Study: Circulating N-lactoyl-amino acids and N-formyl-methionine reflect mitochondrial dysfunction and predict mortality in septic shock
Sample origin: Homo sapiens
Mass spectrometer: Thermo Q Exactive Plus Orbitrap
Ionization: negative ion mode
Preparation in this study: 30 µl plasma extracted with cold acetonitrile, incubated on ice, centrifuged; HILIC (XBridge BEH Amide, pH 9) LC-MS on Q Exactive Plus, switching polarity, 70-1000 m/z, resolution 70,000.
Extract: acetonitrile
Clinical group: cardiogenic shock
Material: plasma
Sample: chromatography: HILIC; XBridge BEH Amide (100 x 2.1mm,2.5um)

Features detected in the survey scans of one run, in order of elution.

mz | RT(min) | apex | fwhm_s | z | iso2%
381.156 | 3.57 | 5.8e4 | 6 | - | -
517.244 | 3.59 | 4.4e5 | 5 | 1 | -
479.229 | 3.59 | 3.3e5 | 6 | 1 | -
474.177 | 3.59 | 2.1e5 | 6 | - | -
481.219 | 3.59 | 1.3e5 | 6 | - | -
278.055 | 3.59 | 1.2e5 | 8 | - | -
180.053 | 3.61 | 7.9e5 | 8 | 1 | -
464.194 | 3.61 | 2.2e5 | 5 | - | -
232.976 | 3.61 | 1.8e5 | 6 | - | -
197.958 | 3.61 | 1.6e5 | 19 | - | -
595.350 | 3.61 | 1.3e5 | 5 | - | -
319.166 | 3.61 | 1.1e5 | 7 | - | -
467.265 | 3.61 | 8.5e4 | 5 | - | -
153.019 | 3.61 | 7.3e4 | 8 | - | -
217.062 | 3.61 | 5.9e4 | 14 | - | -
837.006 | 3.61 | 5.8e4 | 8 | - | -
195.114 | 3.61 | 5.5e4 | 6 | - | -
218.941 | 3.61 | 4.2e4 | 11 | - | -
696.665 | 3.61 | 4.1e4 | 6 | - | -
197.808 | 3.63 | 9.5e5 | 5 | - | -
307.086 | 3.63 | 9.0e5 | 5 | 1 | -
350.088 | 3.63 | 8.0e5 | 5 | 1 | -
195.811 | 3.63 | 7.9e5 | 5 | - | -
159.103 | 3.63 | 6.8e5 | 6 | - | -
199.805 | 3.63 | 5.0e5 | 6 | - | -
140.976 | 3.63 | 4.9e5 | 21 | - | -
142.973 | 3.63 | 4.7e5 | 21 | - | -
466.208 | 3.63 | 3.5e5 | 8 | 1 | -
252.088 | 3.63 | 3.4e5 | 5 | - | -
89.970 | 3.63 | 2.7e5 | 20 | - | -
127.051 | 3.63 | 2.4e5 | 8 | - | -
256.237 | 3.63 | 2.2e5 | 18 | - | -
264.626 | 3.63 | 1.9e5 | 6 | - | -
307.119 | 3.63 | 1.8e5 | 5 | - | -
144.970 | 3.63 | 1.5e5 | 24 | - | -
476.182 | 3.63 | 1.5e5 | 7 | 1 | -
335.135 | 3.63 | 1.3e5 | 7 | - | -
106.923 | 3.63 | 8.6e4 | 18 | - | -
269.212 | 3.63 | 7.9e4 | 18 | - | -
108.920 | 3.63 | 7.6e4 | 19 | - | -
